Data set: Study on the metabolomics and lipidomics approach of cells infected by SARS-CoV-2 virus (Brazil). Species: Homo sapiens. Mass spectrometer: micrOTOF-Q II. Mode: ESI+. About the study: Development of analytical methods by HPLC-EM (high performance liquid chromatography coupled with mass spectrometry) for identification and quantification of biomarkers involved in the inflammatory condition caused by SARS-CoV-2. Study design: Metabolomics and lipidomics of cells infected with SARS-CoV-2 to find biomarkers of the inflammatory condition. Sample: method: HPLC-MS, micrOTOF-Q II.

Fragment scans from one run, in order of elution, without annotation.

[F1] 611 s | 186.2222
Peak m/z	abundance
88.986	42
102.126	65
124.897	46
128.136	118
130.158	1000
132.829	91

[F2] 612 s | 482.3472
Peak m/z	abundance
93.073	40
98.980	91
104.104	783
105.107	31
109.105	31
125.000	312
184.072	53
310.300	62
315.216	38
341.303	1000
342.313	114
359.938	36
386.164	38
463.355	33
480.330	95
480.551	43

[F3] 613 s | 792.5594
Peak m/z	abundance
91.052	81
105.064	102
106.067	79
107.082	88
124.997	79
174.152	97
314.279	68
342.329	39
354.258	88
355.259	72
509.416	75
541.996	52
561.147	52
574.487	50
580.038	31
601.734	59
646.383	45
651.523	1000
652.292	31
652.538	756
652.761	31
653.537	321
654.556	145
656.062	31
666.448	34
698.556	77
712.953	65
726.580	45
737.465	178
759.846	57
780.570	126
780.809	59
782.615	90
783.552	47
790.729	38
792.561	984

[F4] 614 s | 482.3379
Peak m/z	abundance
98.976	72
104.108	633
106.060	38
107.067	39
124.995	172
127.004	35
133.085	40
283.198	40
310.316	143
318.248	39
341.305	1000
342.309	298
343.345	46
344.075	36
421.270	186
462.430	38
464.407	36
480.356	80

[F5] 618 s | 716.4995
Peak m/z	abundance
107.082	82
123.112	35
124.998	250
258.080	37
312.266	46
313.307	63
436.259	32
471.320	38
478.309	56
479.255	54
536.491	38
547.332	57
573.492	275
574.478	288
575.500	1000
576.500	291
577.507	84
578.482	35
581.162	35
597.427	40
602.140	62
621.409	37
649.572	35
650.440	100
651.433	54
654.518	59
684.420	43
698.525	59
700.623	53
702.443	37
703.581	37
713.547	53
714.469	577
714.720	37
714.992	40
716.501	844

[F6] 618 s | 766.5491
Peak m/z	abundance
95.071	43
104.105	113
106.083	46
107.115	40
109.103	55
117.064	49
124.993	108
145.126	52
171.111	51
184.068	74
306.283	55
307.040	53
313.284	46
330.275	48
339.291	46
362.269	40
462.390	40
588.554	40
623.488	452
624.493	108
625.513	449
626.519	203
627.524	157
628.557	77
629.556	189
647.756	48
659.502	41
667.023	47
703.584	61
749.509	60
758.569	424
759.566	192
760.527	46
763.551	46
764.535	101
766.560	1000

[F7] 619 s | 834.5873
Peak m/z	abundance
96.867	116
104.098	522
105.111	681
308.221	681
320.083	377
328.248	130
400.416	145
447.386	710
472.809	203
481.270	551
498.352	304
537.215	638
628.920	159
650.432	348
678.462	290
706.306	130
793.490	290
834.587	1000

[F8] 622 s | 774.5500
Peak m/z	abundance
101.064	37
104.099	52
106.927	23
124.996	105
131.081	42
184.082	42
267.716	23
292.184	32
383.264	27
387.280	133
387.789	22
388.153	16
390.260	49
392.302	11
393.321	18
429.327	14
477.263	36
524.747	20
525.295	46
578.131	16
578.533	22
607.551	22
635.044	16
635.546	46
636.530	91
637.509	30
638.502	30
644.634	15
657.671	11
657.889	16
737.448	37
744.453	37
765.469	33
770.299	22
771.818	22
774.557	1000

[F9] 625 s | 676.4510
Peak m/z	abundance
98.978	51
104.119	18
119.115	16
125.021	54
184.073	87
269.182	30
365.202	17
435.330	37
532.956	26
533.427	35
535.449	36
536.432	47
537.447	29
572.494	15
605.421	22
657.545	18
658.426	18
659.423	66
661.458	34
662.911	18
663.352	19
664.671	40
665.613	40
670.606	11
671.130	14
671.925	12
672.627	51
673.533	34
674.062	17
674.433	305
676.452	1000

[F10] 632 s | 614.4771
Peak m/z	abundance
282.969	55
306.755	58
309.191	111
315.277	35
353.226	37
357.065	93
359.216	46
371.225	169
374.246	46
391.349	62
397.232	111
404.186	46
414.712	43
415.253	1000
416.258	430
417.265	50
424.275	53
429.173	44
437.318	36
558.077	63
558.377	49
595.370	31
597.491	44
598.375	95
611.369	43
612.364	31
614.480	447

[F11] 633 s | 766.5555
Peak m/z	abundance
95.101	206
104.105	135
105.064	111
107.086	220
125.000	132
133.094	182
184.084	216
186.081	182
287.213	111
289.169	152
308.283	152
366.178	111
379.269	162
387.267	118
423.294	128
623.495	639
623.624	223
624.504	253
625.115	149
625.509	821
626.521	402
627.527	375
627.750	176
629.558	308
630.557	149
718.479	145
721.459	230
747.706	142
750.326	132
754.504	118
758.570	1000
759.557	385
760.562	186
763.583	338
764.562	602
764.745	196

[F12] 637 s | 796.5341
Peak m/z	abundance
112.969	20
124.992	106
184.064	125
284.073	55
359.863	21
420.256	29
472.418	55
476.265	34
548.813	52
561.136	25
588.280	46
616.521	18
655.570	80
667.666	25
691.443	40
702.443	56
733.180	28
737.454	340
738.453	85
738.603	37
738.715	39
739.431	85
740.488	20
749.491	52
760.553	29
770.881	26
781.562	31
785.292	29
792.272	22
793.392	51
794.202	18
796.543	1000
